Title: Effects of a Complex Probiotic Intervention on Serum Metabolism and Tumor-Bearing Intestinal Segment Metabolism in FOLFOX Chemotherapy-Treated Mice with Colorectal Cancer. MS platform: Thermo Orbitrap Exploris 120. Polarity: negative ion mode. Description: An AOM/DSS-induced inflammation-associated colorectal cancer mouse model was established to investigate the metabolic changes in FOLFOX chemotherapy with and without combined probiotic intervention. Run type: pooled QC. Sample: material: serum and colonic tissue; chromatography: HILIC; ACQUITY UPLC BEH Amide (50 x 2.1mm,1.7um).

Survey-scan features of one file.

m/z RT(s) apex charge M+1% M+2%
728.042 200 1.8e6 1 26 -
241.091 200 1.5e6 - - -
119.016 200 1.2e6 - - -
715.036 200 1.2e6 - - -
704.081 200 1.0e6 - - -
810.045 200 1.0e6 - - -
373.009 200 6.8e5 - - -
622.496 200 6.7e5 - - -
663.498 200 6.5e5 - - -
892.047 200 6.3e5 - - -
704.499 200 5.7e5 - - -
716.479 200 5.4e5 - - -
745.500 200 5.2e5 2 47 -
291.006 200 5.1e5 - - -
171.027 200 4.9e5 - - -
675.478 200 4.8e5 - - -
974.050 200 4.6e5 - - -
644.059 200 3.9e5 - - -
674.489 200 3.6e5 - - -
209.004 200 3.5e5 - - -
757.480 200 3.5e5 - - -
159.029 200 3.5e5 - - -
715.490 200 3.3e5 - - -
651.517 200 3.3e5 - - -
786.501 200 3.3e5 - - -
624.057 200 3.1e5 - - -
166.983 200 3.1e5 - - -
455.012 200 2.9e5 - - -
851.465 200 2.8e5 - - -
998.012 200 2.7e5 - - -
138.987 200 2.7e5 - - -
116.972 200 2.7e5 - - -
616.494 200 2.5e5 - - -
575.492 200 2.5e5 - - -
237.061 200 2.5e5 - - -
839.485 200 2.4e5 - - -
769.462 200 2.4e5 - - -
82.004 200 2.1e5 - - -
363.250 200 2.1e5 - - -
686.469 200 2.1e5 - - -
727.471 200 1.9e5 - - -
622.997 200 1.9e5 - - -
89.037 200 1.7e5 - - -
698.496 200 1.6e5 - - -
385.235 200 1.5e5 - - -
398.052 200 2.0e6 - - -
316.049 200 2.0e6 - - -
480.054 200 1.9e6 1 14 -
646.039 200 1.9e6 1 19 -
234.046 200 1.5e6 - - -
365.115 200 1.5e6 - - -
152.044 200 1.2e6 - - -
562.057 200 1.2e6 1 19 -
447.118 200 1.2e6 - - -
179.037 200 1.1e6 - - -
564.037 200 1.1e6 1 19 -
155.001 200 1.0e6 - - -
187.108 200 9.7e5 - - -
529.120 200 9.6e5 - - -
87.008 200 8.6e5 - - -
232.093 200 8.6e5 - - -
364.058 200 7.7e5 - - -
282.056 200 7.4e5 - - -
482.034 200 6.9e5 - - -
611.123 200 6.8e5 - - -
446.061 200 6.4e5 - - -
255.109 200 5.9e5 - - -
668.021 200 5.6e5 - - -
752.005 200 4.9e5 - - -
750.024 200 4.5e5 - - -
580.505 200 4.3e5 - - -
633.487 200 3.9e5 - - -
834.006 200 3.9e5 - - -
528.064 200 3.8e5 - - -
621.507 200 3.4e5 - - -
916.008 200 3.3e5 - - -
669.013 200 2.8e5 - - -
299.027 200 2.7e5 - - -
266.087 200 2.6e5 - - -
177.040 200 2.6e5 - - -
155.032 200 2.5e5 - - -
663.998 200 2.4e5 - - -
610.067 200 2.1e5 - - -
832.028 200 1.9e5 - - -
728.461 200 1.6e5 - - -
198.049 200 1.6e5 - - -
705.491 200 1.6e5 - - -
172.957 201 1.2e6 - - -
191.019 201 1.2e6 - - -
154.947 201 1.1e6 - - -
281.107 201 8.6e5 - - -
173.008 201 8.1e5 - - -
155.020 201 7.7e5 - - -
199.000 201 6.7e5 - - -
99.008 201 6.2e5 - - -
147.029 201 5.8e5 - - -
254.006 201 5.7e5 - - -
285.048 201 5.3e5 - - -
94.980 201 5.2e5 - - -
196.993 201 5.1e5 - - -
